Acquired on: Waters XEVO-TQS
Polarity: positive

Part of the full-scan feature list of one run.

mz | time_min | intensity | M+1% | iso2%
250.784 | 7.39 | 4.7e6 | - | -
326.886 | 7.40 | 1.7e7 | - | -
326.566 | 7.40 | 1.6e7 | - | -
326.758 | 7.40 | 1.6e7 | - | -
326.822 | 7.40 | 1.6e7 | - | -
326.630 | 7.40 | 1.5e7 | - | -
326.502 | 7.40 | 1.5e7 | - | -
328.998 | 7.40 | 1.5e7 | - | -
328.870 | 7.40 | 1.4e7 | - | -
327.078 | 7.40 | 1.3e7 | - | -
98.964 | 7.40 | 1.1e7 | - | -
98.708 | 7.40 | 9.7e6 | - | -
326.374 | 7.40 | 9.7e6 | - | -
327.206 | 7.40 | 8.2e6 | - | -
98.452 | 7.40 | 7.6e6 | - | -
250.976 | 7.40 | 6.2e6 | - | -
330.790 | 7.40 | 6.1e6 | - | -
327.270 | 7.40 | 5.4e6 | - | -
330.854 | 7.40 | 5.3e6 | - | -
331.110 | 7.40 | 5.0e6 | - | -
330.406 | 7.40 | 3.9e6 | - | -
252.832 | 7.40 | 3.9e6 | - | -
328.806 | 7.42 | 1.8e7 | - | -
326.950 | 7.42 | 1.6e7 | - | -
328.550 | 7.42 | 1.5e7 | - | -
328.614 | 7.42 | 1.5e7 | - | -
328.486 | 7.42 | 1.4e7 | - | -
328.934 | 7.42 | 1.4e7 | - | -
328.678 | 7.42 | 1.3e7 | - | -
327.014 | 7.42 | 1.3e7 | - | -
327.142 | 7.42 | 1.2e7 | - | -
98.644 | 7.42 | 1.2e7 | - | -
329.062 | 7.42 | 1.2e7 | - | -
328.422 | 7.42 | 1.2e7 | - | -
99.092 | 7.42 | 1.1e7 | - | -
99.156 | 7.42 | 1.1e7 | - | -
328.358 | 7.42 | 1.0e7 | - | -
99.028 | 7.42 | 9.9e6 | - | -
329.190 | 7.42 | 8.4e6 | - | -
328.294 | 7.42 | 8.3e6 | - | -
99.220 | 7.42 | 7.5e6 | - | -
330.727 | 7.42 | 6.4e6 | - | -
330.470 | 7.42 | 6.3e6 | - | -
330.919 | 7.42 | 6.0e6 | - | -
328.230 | 7.42 | 4.9e6 | - | -
250.848 | 7.42 | 4.9e6 | - | -
326.246 | 7.42 | 4.8e6 | - | -
251.040 | 7.42 | 4.3e6 | - | -
99.284 | 7.42 | 4.2e6 | - | -
327.334 | 7.42 | 4.0e6 | - | -
252.896 | 7.42 | 3.9e6 | - | -
326.694 | 7.44 | 1.7e7 | - | -
328.742 | 7.44 | 1.5e7 | - | -
326.438 | 7.44 | 1.2e7 | - | -
330.662 | 7.44 | 6.6e6 | - | -
330.598 | 7.44 | 5.3e6 | - | -
388.075 | 7.44 | 4.8e6 | - | -
150.232 | 7.44 | 4.6e6 | - | -
149.272 | 7.44 | 4.5e6 | - | -
250.656 | 7.44 | 3.9e6 | - | -
326.310 | 7.45 | 8.0e6 | - | -
250.720 | 7.45 | 5.1e6 | - | -
288.099 | 7.45 | 4.9e6 | - | -
98.836 | 7.47 | 1.1e7 | - | -
98.580 | 7.47 | 9.9e6 | - | -
98.516 | 7.47 | 9.3e6 | - | -
138.903 | 7.47 | 4.7e6 | - | -
278.690 | 7.49 | 7.9e6 | - | -
173.722 | 7.49 | 4.1e6 | - | -
288.739 | 7.49 | 3.9e6 | - | -
163.097 | 7.50 | 2.0e7 | - | -
287.971 | 7.50 | 5.3e6 | - | -
250.912 | 7.50 | 4.2e6 | - | -
279.266 | 7.52 | 6.7e6 | - | -
278.946 | 7.55 | 7.9e6 | - | -
279.202 | 7.55 | 6.6e6 | - | -
278.498 | 7.55 | 5.7e6 | - | -
218.910 | 7.57 | 1.3e8 | - | -
219.038 | 7.57 | 1.3e8 | - | -
278.818 | 7.57 | 6.4e6 | - | -
173.850 | 7.57 | 6.3e6 | - | -
241.439 | 7.57 | 6.1e6 | - | -
220.574 | 7.57 | 4.6e6 | - | -
279.330 | 7.57 | 4.3e6 | - | -
218.846 | 7.59 | 1.3e8 | - | -
218.974 | 7.59 | 1.3e8 | - | -
219.102 | 7.59 | 1.3e8 | - | -
219.166 | 7.59 | 1.3e8 | - | -
219.230 | 7.59 | 1.3e8 | - | -
218.782 | 7.59 | 1.3e8 | - | -
218.717 | 7.59 | 1.3e8 | - | -
220.062 | 7.59 | 3.4e7 | - | -
219.998 | 7.59 | 3.2e7 | - | -
220.254 | 7.59 | 2.9e7 | - | -
220.318 | 7.59 | 2.8e7 | - | -
219.678 | 7.59 | 2.6e7 | - | -
240.991 | 7.59 | 1.7e7 | - | -
240.863 | 7.59 | 1.6e7 | - | -
240.799 | 7.59 | 1.5e7 | - | -
240.735 | 7.59 | 1.3e7 | - | -
277.282 | 7.59 | 8.2e6 | - | -
277.090 | 7.59 | 7.7e6 | - | -
276.834 | 7.59 | 7.6e6 | - | -
277.346 | 7.59 | 6.7e6 | - | -
277.410 | 7.59 | 6.0e6 | - | -
220.702 | 7.59 | 4.4e6 | - | -
173.530 | 7.59 | 4.1e6 | - | -
218.654 | 7.60 | 1.3e8 | - | -
219.294 | 7.60 | 1.3e8 | - | -
219.358 | 7.60 | 1.3e8 | - | -
218.590 | 7.60 | 1.3e8 | - | -
218.525 | 7.60 | 1.2e8 | - | -
219.422 | 7.60 | 1.0e8 | - | -
219.486 | 7.60 | 6.4e7 | - | -
219.550 | 7.60 | 4.6e7 | - | -
220.190 | 7.60 | 3.8e7 | - | -
220.126 | 7.60 | 3.7e7 | - | -
219.614 | 7.60 | 3.3e7 | - | -
219.870 | 7.60 | 3.0e7 | - | -
220.382 | 7.60 | 2.1e7 | - | -
240.927 | 7.60 | 1.5e7 | - | -
241.183 | 7.60 | 1.5e7 | - | -
241.055 | 7.60 | 1.4e7 | - | -
241.119 | 7.60 | 1.4e7 | - | -
240.607 | 7.60 | 1.2e7 | - | -
220.510 | 7.60 | 9.5e6 | - | -
276.962 | 7.60 | 8.9e6 | - | -
276.898 | 7.60 | 8.8e6 | - | -
241.375 | 7.60 | 8.4e6 | - | -
277.026 | 7.60 | 7.6e6 | - | -
240.479 | 7.60 | 7.4e6 | - | -
277.154 | 7.60 | 7.1e6 | - | -
276.642 | 7.60 | 5.5e6 | - | -
404.524 | 7.60 | 4.6e6 | - | -
220.958 | 7.60 | 4.4e6 | - | -
276.578 | 7.60 | 4.3e6 | - | -
218.461 | 7.62 | 4.5e7 | - | -
219.806 | 7.62 | 3.0e7 | - | -
219.742 | 7.62 | 3.0e7 | - | -
219.934 | 7.62 | 2.8e7 | - | -
240.671 | 7.62 | 1.4e7 | - | -
220.446 | 7.62 | 1.3e7 | - | -
240.543 | 7.62 | 1.0e7 | - | -
241.311 | 7.62 | 1.0e7 | - | -
279.074 | 7.62 | 9.4e6 | - | -
276.770 | 7.62 | 6.9e6 | - | -
277.218 | 7.62 | 6.5e6 | - | -
241.247 | 7.64 | 1.3e7 | - | -
278.562 | 7.64 | 6.5e6 | - | -
276.706 | 7.64 | 6.0e6 | - | -
138.967 | 7.64 | 5.6e6 | - | -
220.894 | 7.64 | 5.2e6 | - | -
221.022 | 7.64 | 4.5e6 | - | -
226.590 | 7.65 | 5.4e6 | - | -
227.166 | 7.65 | 5.3e6 | - | -
226.782 | 7.65 | 5.2e6 | - | -
120.214 | 7.65 | 4.5e6 | - | -
226.718 | 7.65 | 4.1e6 | - | -
121.750 | 7.67 | 4.1e6 | - | -
172.826 | 7.67 | 4.1e6 | - | -
174.170 | 7.67 | 4.0e6 | - | -
164.057 | 7.69 | 5.7e6 | - | -
256.929 | 7.70 | 4.6e6 | - | -
172.954 | 7.70 | 4.4e6 | - | -
262.881 | 7.70 | 4.0e6 | - | -
147.096 | 7.72 | 9.2e6 | - | -
226.974 | 7.72 | 5.7e6 | - | -
150.168 | 7.72 | 5.7e6 | - | -
288.035 | 7.72 | 5.5e6 | - | -
149.976 | 7.72 | 5.4e6 | - | -
288.163 | 7.72 | 5.4e6 | - | -
288.227 | 7.72 | 5.3e6 | - | -
146.712 | 7.74 | 9.5e6 | - | -
227.038 | 7.74 | 5.6e6 | - | -
173.210 | 7.74 | 4.4e6 | - | -
180.890 | 7.75 | 7.0e6 | - | -
163.609 | 7.75 | 5.9e6 | - | -
288.547 | 7.75 | 4.6e6 | - | -
149.528 | 7.75 | 4.0e6 | - | -
288.355 | 7.77 | 4.7e6 | - | -
387.819 | 7.79 | 4.5e6 | - | -
289.059 | 7.79 | 4.3e6 | - | -
147.224 | 7.80 | 8.2e6 | - | -
287.971 | 7.80 | 6.5e6 | - | -
288.099 | 7.80 | 5.6e6 | - | -
287.907 | 7.80 | 5.0e6 | - | -
288.931 | 7.80 | 3.9e6 | - | -
288.419 | 7.82 | 5.9e6 | - | -
288.867 | 7.82 | 4.4e6 | - | -
226.846 | 7.84 | 5.3e6 | - | -
227.934 | 7.84 | 4.0e6 | - | -
246.944 | 7.84 | 4.0e6 | - | -
162.585 | 7.87 | 1.8e7 | - | -
387.115 | 7.87 | 1.1e7 | - | -
190.491 | 7.87 | 9.3e6 | - | -
119.958 | 7.87 | 5.4e6 | - | -
138.519 | 7.87 | 5.4e6 | - | -
387.563 | 7.87 | 5.4e6 | - | -
288.483 | 7.87 | 5.1e6 | - | -
189.787 | 7.87 | 4.0e6 | - | -
146.776 | 7.89 | 1.0e7 | - | -
278.626 | 7.89 | 7.2e6 | - | -
405.612 | 7.89 | 6.9e6 | - | -
119.830 | 7.89 | 5.1e6 | - | -
75.026 | 7.90 | 1.4e7 | - | -
147.160 | 7.92 | 8.1e6 | - | -
387.435 | 7.92 | 7.6e6 | - | -
386.539 | 7.92 | 6.4e6 | - | -
164.121 | 7.92 | 6.3e6 | - | -
120.790 | 7.92 | 6.1e6 | - | -
387.883 | 7.92 | 5.1e6 | - | -
388.075 | 7.92 | 4.7e6 | - | -
172.698 | 7.92 | 4.3e6 | - | -
74.898 | 7.94 | 1.4e7 | - | -
279.010 | 7.94 | 8.0e6 | - | -
119.638 | 7.94 | 6.0e6 | - | -
387.947 | 7.94 | 5.7e6 | - | -
120.854 | 7.94 | 5.6e6 | - | -
288.291 | 7.94 | 5.3e6 | - | -
388.011 | 7.94 | 4.5e6 | - | -
256.929 | 7.94 | 4.3e6 | - | -
386.795 | 7.95 | 1.1e7 | - | -
387.307 | 7.95 | 8.6e6 | - | -
163.545 | 7.95 | 5.4e6 | - | -
388.203 | 7.95 | 5.0e6 | - | -
287.715 | 7.95 | 4.4e6 | - | -
130.390 | 7.97 | 1.5e7 | - | -
404.652 | 7.97 | 1.3e7 | - | -
222.942 | 7.97 | 1.1e7 | - | -
146.904 | 7.97 | 1.0e7 | - | -
146.520 | 7.97 | 9.0e6 | - | -
386.603 | 7.97 | 7.7e6 | - | -
132.759 | 7.97 | 5.4e6 | - | -
387.627 | 7.97 | 5.0e6 | - | -
296.740 | 7.97 | 5.0e6 | - | -
406.125 | 7.97 | 4.9e6 | - | -
224.990 | 7.97 | 4.3e6 | - | -
296.548 | 7.97 | 4.2e6 | - | -
296.804 | 7.97 | 4.0e6 | - | -
405.100 | 7.99 | 1.6e7 | - | -
404.780 | 7.99 | 1.4e7 | - | -
405.228 | 7.99 | 1.3e7 | - | -
404.588 | 7.99 | 1.1e7 | - | -
222.878 | 7.99 | 1.0e7 | - | -
222.814 | 7.99 | 9.5e6 | - | -
146.968 | 7.99 | 9.4e6 | - | -
223.134 | 7.99 | 9.3e6 | - | -
222.622 | 7.99 | 8.1e6 | - | -
387.499 | 7.99 | 7.1e6 | - | -
222.494 | 7.99 | 6.3e6 | - | -
222.430 | 7.99 | 5.8e6 | - | -
406.189 | 7.99 | 5.4e6 | - | -
227.806 | 7.99 | 4.4e6 | - | -
228.062 | 7.99 | 4.4e6 | - | -
138.455 | 7.99 | 4.2e6 | - | -
191.707 | 7.99 | 4.0e6 | - | -
149.464 | 7.99 | 3.9e6 | - | -
405.036 | 8.00 | 1.7e7 | - | -
404.908 | 8.00 | 1.5e7 | - | -
404.844 | 8.00 | 1.4e7 | - | -
405.164 | 8.00 | 1.4e7 | - | -
387.243 | 8.00 | 1.1e7 | - | -
223.006 | 8.00 | 1.0e7 | - | -
223.198 | 8.00 | 8.9e6 | - | -
222.558 | 8.00 | 6.7e6 | - | -
223.262 | 8.00 | 6.6e6 | - | -
150.104 | 8.00 | 5.8e6 | - | -
405.805 | 8.00 | 5.5e6 | - | -
406.253 | 8.00 | 5.4e6 | - | -
120.598 | 8.00 | 5.3e6 | - | -
147.288 | 8.00 | 5.2e6 | - | -
138.903 | 8.00 | 4.6e6 | - | -
173.786 | 8.00 | 4.5e6 | - | -
150.232 | 8.00 | 4.2e6 | - | -
326.886 | 8.00 | 4.0e6 | - | -
75.218 | 8.02 | 1.0e7 | - | -
404.524 | 8.02 | 9.0e6 | - | -
223.070 | 8.02 | 8.1e6 | - | -
222.686 | 8.02 | 7.9e6 | - | -
405.868 | 8.02 | 5.9e6 | - | -
405.997 | 8.02 | 5.7e6 | - | -
157.337 | 8.02 | 5.2e6 | - | -
227.870 | 8.02 | 4.8e6 | - | -
406.381 | 8.02 | 4.6e6 | - | -
296.996 | 8.02 | 4.2e6 | - | -
172.826 | 8.02 | 4.0e6 | - | -
404.972 | 8.04 | 1.4e7 | - | -
405.420 | 8.04 | 1.0e7 | - | -
405.484 | 8.04 | 8.9e6 | - | -
222.750 | 8.04 | 8.2e6 | - | -
296.932 | 8.04 | 5.8e6 | - | -
406.060 | 8.04 | 4.8e6 | - | -
296.868 | 8.04 | 4.4e6 | - | -
173.850 | 8.04 | 4.3e6 | - | -
174.106 | 8.04 | 4.0e6 | - | -
289.123 | 8.04 | 4.0e6 | - | -
387.179 | 8.05 | 1.2e7 | - | -
386.923 | 8.05 | 1.2e7 | - | -
163.801 | 8.05 | 6.9e6 | - | -
163.353 | 8.05 | 6.2e6 | - | -
163.993 | 8.05 | 5.7e6 | - | -
296.612 | 8.05 | 5.2e6 | - | -
189.659 | 8.05 | 4.8e6 | - | -
297.124 | 8.05 | 4.8e6 | - | -
406.317 | 8.05 | 4.2e6 | - | -
173.658 | 8.05 | 3.9e6 | - | -
387.051 | 8.07 | 1.0e7 | - | -
386.731 | 8.07 | 9.3e6 | - | -
279.138 | 8.07 | 7.7e6 | - | -
387.371 | 8.07 | 7.5e6 | - | -
139.159 | 8.07 | 5.1e6 | - | -
139.031 | 8.07 | 5.1e6 | - | -
149.592 | 8.07 | 5.1e6 | - | -
139.095 | 8.07 | 4.8e6 | - | -
164.313 | 8.07 | 4.0e6 | - | -
162.713 | 8.09 | 2.1e7 | - | -
162.393 | 8.09 | 1.4e7 | - | -
386.859 | 8.09 | 1.2e7 | - | -
163.289 | 8.09 | 1.0e7 | - | -
405.740 | 8.09 | 7.1e6 | - | -
405.676 | 8.09 | 6.0e6 | - | -
120.086 | 8.09 | 5.7e6 | - | -
387.755 | 8.09 | 4.6e6 | - | -
288.739 | 8.09 | 4.3e6 | - | -
172.762 | 8.09 | 4.3e6 | - | -
296.484 | 8.09 | 4.3e6 | - | -
189.915 | 8.09 | 4.1e6 | - | -
227.678 | 8.09 | 4.1e6 | - | -
120.470 | 8.09 | 4.1e6 | - | -
388.267 | 8.09 | 4.0e6 | - | -
228.318 | 8.09 | 4.0e6 | - | -
227.230 | 8.09 | 3.9e6 | - | -
405.292 | 8.10 | 1.4e7 | - | -
386.987 | 8.10 | 1.2e7 | - | -
405.356 | 8.10 | 1.1e7 | - | -
405.548 | 8.10 | 7.3e6 | - | -
90.899 | 8.10 | 4.4e6 | - | -
287.779 | 8.10 | 4.3e6 | - | -
287.843 | 8.10 | 4.2e6 | - | -
120.214 | 8.10 | 4.2e6 | - | -
148.696 | 8.12 | 1.3e7 | - | -
147.032 | 8.12 | 1.0e7 | - | -
180.634 | 8.12 | 7.7e6 | - | -
146.392 | 8.12 | 6.6e6 | - | -
163.673 | 8.12 | 6.5e6 | - | -
163.865 | 8.12 | 5.8e6 | - | -
164.249 | 8.12 | 5.4e6 | - | -
228.126 | 8.12 | 5.3e6 | - | -
194.908 | 8.12 | 4.9e6 | - | -
388.139 | 8.12 | 4.4e6 | - | -
163.481 | 8.12 | 4.2e6 | - | -
388.331 | 8.12 | 4.1e6 | - | -
146.456 | 8.14 | 7.7e6 | - | -
162.329 | 8.14 | 6.3e6 | - | -
120.726 | 8.14 | 5.8e6 | - | -
149.656 | 8.14 | 5.6e6 | - | -
138.647 | 8.14 | 5.0e6 | - | -
288.931 | 8.14 | 4.1e6 | - | -
404.716 | 8.15 | 1.5e7 | - | -
149.912 | 8.15 | 5.9e6 | - | -
138.711 | 8.15 | 4.7e6 | - | -
312.805 | 8.15 | 4.5e6 | - | -
162.649 | 8.17 | 2.0e7 | - | -
405.932 | 8.17 | 6.0e6 | - | -
312.933 | 8.17 | 5.5e6 | - | -
387.691 | 8.17 | 5.4e6 | - | -
91.155 | 8.17 | 4.7e6 | - | -
162.457 | 8.19 | 1.6e7 | - | -
163.225 | 8.19 | 1.6e7 | - | -
312.997 | 8.19 | 5.2e6 | - | -
386.667 | 8.20 | 8.8e6 | - | -
180.442 | 8.20 | 6.8e6 | - | -
164.185 | 8.20 | 5.7e6 | - | -
313.125 | 8.20 | 5.1e6 | - | -
312.741 | 8.20 | 4.8e6 | - | -
180.378 | 8.20 | 4.8e6 | - | -
313.061 | 8.20 | 4.6e6 | - | -
300.708 | 8.20 | 4.2e6 | - | -
288.483 | 8.20 | 3.9e6 | - | -
162.841 | 8.22 | 2.2e7 | - | -
163.161 | 8.22 | 2.0e7 | - | -
148.888 | 8.22 | 1.1e7 | - | -
149.144 | 8.22 | 9.6e6 | - | -
180.698 | 8.22 | 9.3e6 | - | -
131.286 | 8.22 | 8.4e6 | - | -
181.082 | 8.22 | 8.4e6 | - | -
148.376 | 8.22 | 7.0e6 | - | -
181.018 | 8.22 | 6.9e6 | - | -
163.737 | 8.22 | 5.9e6 | - | -
121.110 | 8.22 | 5.2e6 | - | -
119.510 | 8.22 | 4.6e6 | - | -
149.336 | 8.22 | 4.1e6 | - | -
162.969 | 8.24 | 2.3e7 | - | -
312.869 | 8.24 | 5.8e6 | - | -
181.211 | 8.24 | 5.8e6 | - | -
91.091 | 8.24 | 4.4e6 | - | -
90.963 | 8.24 | 4.1e6 | - | -
163.033 | 8.25 | 2.1e7 | - | -
162.777 | 8.25 | 2.1e7 | - | -
180.762 | 8.25 | 7.5e6 | - | -
